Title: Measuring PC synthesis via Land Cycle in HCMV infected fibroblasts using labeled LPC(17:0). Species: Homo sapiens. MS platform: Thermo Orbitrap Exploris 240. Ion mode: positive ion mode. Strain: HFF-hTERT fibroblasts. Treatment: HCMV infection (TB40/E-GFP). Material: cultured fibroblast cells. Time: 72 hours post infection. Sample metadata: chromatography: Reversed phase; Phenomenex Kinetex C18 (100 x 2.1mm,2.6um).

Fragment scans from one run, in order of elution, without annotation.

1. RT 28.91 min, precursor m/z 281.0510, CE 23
strong (>30%): 281.0515 258.8796 241.7916
medium (5-30%): 69.9269

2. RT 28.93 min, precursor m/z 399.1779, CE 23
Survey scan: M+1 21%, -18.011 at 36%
strong (>30%): 399.1776
weak (<5%): 312.7514 293.7123 207.1129 182.9416 175.9795 147.1197 119.8327

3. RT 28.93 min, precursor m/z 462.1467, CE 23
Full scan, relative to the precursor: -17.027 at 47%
strong (>30%): 202.0778
medium (5-30%): 268.7974 212.8161 203.0822 133.1445 111.9549 77.0874

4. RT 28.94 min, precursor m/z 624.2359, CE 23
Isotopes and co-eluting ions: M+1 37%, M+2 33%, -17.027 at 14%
strong (>30%): 202.0777
medium (5-30%): 568.2827 310.2673 203.0842 188.8176 164.1427 101.1273

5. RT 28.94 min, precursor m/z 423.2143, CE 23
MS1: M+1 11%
strong (>30%): 423.2146 202.0777
medium (5-30%): 365.1839 228.9622 146.0824

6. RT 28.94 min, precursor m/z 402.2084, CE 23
strong (>30%): 202.0776
medium (5-30%): 385.2762 369.8794 328.9457 261.1983 201.8155 53.9141

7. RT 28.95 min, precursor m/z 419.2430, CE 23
strong (>30%): 202.0777
medium (5-30%): 385.6985 312.7342 302.7073 106.1107 80.9267 67.0495

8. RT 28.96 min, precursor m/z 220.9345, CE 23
strong (>30%): 202.0779 90.9768
medium (5-30%): 206.0804 152.9136 103.0465 86.9000 63.9902

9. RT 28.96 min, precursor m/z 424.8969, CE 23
strong (>30%): 202.0780
medium (5-30%): 357.8036 356.8510 344.9625 322.0921 274.7937 124.9161

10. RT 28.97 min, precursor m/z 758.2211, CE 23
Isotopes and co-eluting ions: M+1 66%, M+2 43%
strong (>30%): 503.1063 429.0887 415.0361 359.0283 355.0695 299.0617 281.0507
medium (5-30%): 369.1223 341.0177 295.1039 239.0942 228.9707 225.0420 221.0850 202.0776 167.0555 149.0453
weak (<5%): 758.2202 749.0437 585.6564 475.0043 359.8426 327.3741 320.7505 228.9584 186.8748 151.9435 135.1638 91.0577 79.9373

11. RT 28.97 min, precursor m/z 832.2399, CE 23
strong (>30%): 355.0703 202.0778
medium (5-30%): 497.8632 442.9264 429.0897 398.4716 299.0626 281.0522 239.0946 222.0686 221.0847 134.9104 115.9312 107.9669

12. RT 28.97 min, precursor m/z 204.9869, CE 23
strong (>30%): 204.9868 202.0779
medium (5-30%): 184.9956 97.8659 88.9782

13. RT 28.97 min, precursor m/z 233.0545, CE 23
strong (>30%): 233.0537 202.0659
medium (5-30%): 219.2411 214.9175 88.9781

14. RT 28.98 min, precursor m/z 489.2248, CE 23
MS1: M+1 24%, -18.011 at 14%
strong (>30%): 489.2248
medium (5-30%): 434.9408 400.9857 294.8000 228.9666 221.8142 108.9531 59.9611

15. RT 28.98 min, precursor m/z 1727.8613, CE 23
strong (>30%): 709.6887 228.9709 228.9556
medium (5-30%): 978.1169 624.4043 478.7447 416.2845 304.1876 196.2643 188.9535 180.0704 178.2542

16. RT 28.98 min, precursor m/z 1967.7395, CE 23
strong (>30%): 682.2996 670.6500 660.6864 228.9615 209.1599 186.4401 152.1356

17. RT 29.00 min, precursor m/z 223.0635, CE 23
strong (>30%): 223.0635
medium (5-30%): 213.8803 181.8306 122.0252

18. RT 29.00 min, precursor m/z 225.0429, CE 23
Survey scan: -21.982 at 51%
strong (>30%): 225.0432 202.0892 104.9711
medium (5-30%): 112.0898

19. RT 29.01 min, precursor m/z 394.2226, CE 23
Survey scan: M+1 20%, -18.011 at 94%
strong (>30%): 267.7377 152.8941 115.1563 70.9480 60.0820 52.0702

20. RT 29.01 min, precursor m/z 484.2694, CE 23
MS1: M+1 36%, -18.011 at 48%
strong (>30%): 203.0851
medium (5-30%): 254.7487 158.7494 140.7027 122.2018 90.5839 83.1554 81.7890 63.7642

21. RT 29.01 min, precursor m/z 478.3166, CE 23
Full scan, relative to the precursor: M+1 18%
strong (>30%): 334.6503 228.9627 202.2334 193.8925 97.0593 50.9598

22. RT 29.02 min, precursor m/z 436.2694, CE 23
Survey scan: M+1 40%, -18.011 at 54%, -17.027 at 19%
strong (>30%): 347.0990 314.2206 202.0892 187.9795 130.0407 59.0225

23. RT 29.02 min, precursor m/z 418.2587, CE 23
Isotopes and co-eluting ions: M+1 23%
strong (>30%): 197.5172 93.3570 89.1653 88.3772 80.0584 75.0010 73.3735 61.5307 55.5877

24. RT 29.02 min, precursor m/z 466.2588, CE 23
strong (>30%): 275.6987 230.9678 225.8737 52.9050

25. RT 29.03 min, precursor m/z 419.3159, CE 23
strong (>30%): 321.8493 273.2012 230.5257 177.9747 148.5190 57.5880 52.1649

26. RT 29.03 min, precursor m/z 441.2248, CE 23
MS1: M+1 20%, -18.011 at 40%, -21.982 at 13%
strong (>30%): 441.2245
weak (<5%): 289.7705 228.9681 184.2107 125.9844 122.9675

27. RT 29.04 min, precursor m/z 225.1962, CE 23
strong (>30%): 225.1959
medium (5-30%): 53.9947

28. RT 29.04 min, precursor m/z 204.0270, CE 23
strong (>30%): 204.0263
medium (5-30%): 141.1481 136.0718 50.9940

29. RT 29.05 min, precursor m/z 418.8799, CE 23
strong (>30%): 272.6321 259.0320 250.2631 211.4454 130.2277 109.2891 92.7496 84.7217 59.5894 55.1552

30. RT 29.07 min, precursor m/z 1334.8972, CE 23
strong (>30%): 1311.8580 1241.7684 980.3413 735.5703 431.1658

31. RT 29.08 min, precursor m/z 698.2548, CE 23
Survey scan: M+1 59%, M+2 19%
strong (>30%): 520.3089 329.2504 295.1037 257.9572 228.9669 212.9632 208.8579 202.0893

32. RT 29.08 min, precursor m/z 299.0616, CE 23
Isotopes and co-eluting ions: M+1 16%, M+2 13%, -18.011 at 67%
strong (>30%): 299.0622 225.1277 202.0894 155.1864 143.9082 137.0040 99.8778 86.0656

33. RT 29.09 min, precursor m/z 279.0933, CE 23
strong (>30%): 279.0930
medium (5-30%): 273.3145 212.9542
weak (<5%): 197.9211 166.9754

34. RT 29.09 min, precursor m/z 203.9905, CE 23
strong (>30%): 203.9905 202.0894
medium (5-30%): 151.0395 119.9072 111.0559 86.9884

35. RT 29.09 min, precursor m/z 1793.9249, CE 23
strong (>30%): 1172.9939 1134.2195 1104.7313 671.3352 441.3459 202.0892 172.4907

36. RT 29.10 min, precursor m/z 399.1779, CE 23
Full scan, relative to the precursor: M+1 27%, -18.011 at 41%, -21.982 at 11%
strong (>30%): 399.1775
weak (<5%): 228.9657 164.8607 125.9747 82.0502

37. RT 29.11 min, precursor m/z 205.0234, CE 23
strong (>30%): 205.0231
medium (5-30%): 88.9782 70.0904

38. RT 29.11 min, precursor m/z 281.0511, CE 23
strong (>30%): 281.0511 254.9854 241.9708 229.9066 202.0893 157.1278 152.9992 145.8889 105.0119 93.9614 76.9378 60.0907 53.0266

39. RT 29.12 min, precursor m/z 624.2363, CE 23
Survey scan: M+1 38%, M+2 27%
strong (>30%): 581.8956 542.5968 228.9629 186.9143 142.0043

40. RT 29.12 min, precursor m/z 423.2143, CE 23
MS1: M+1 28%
strong (>30%): 423.2137
medium (5-30%): 293.8524 228.9638 174.1052 141.1871 117.0962 85.1012
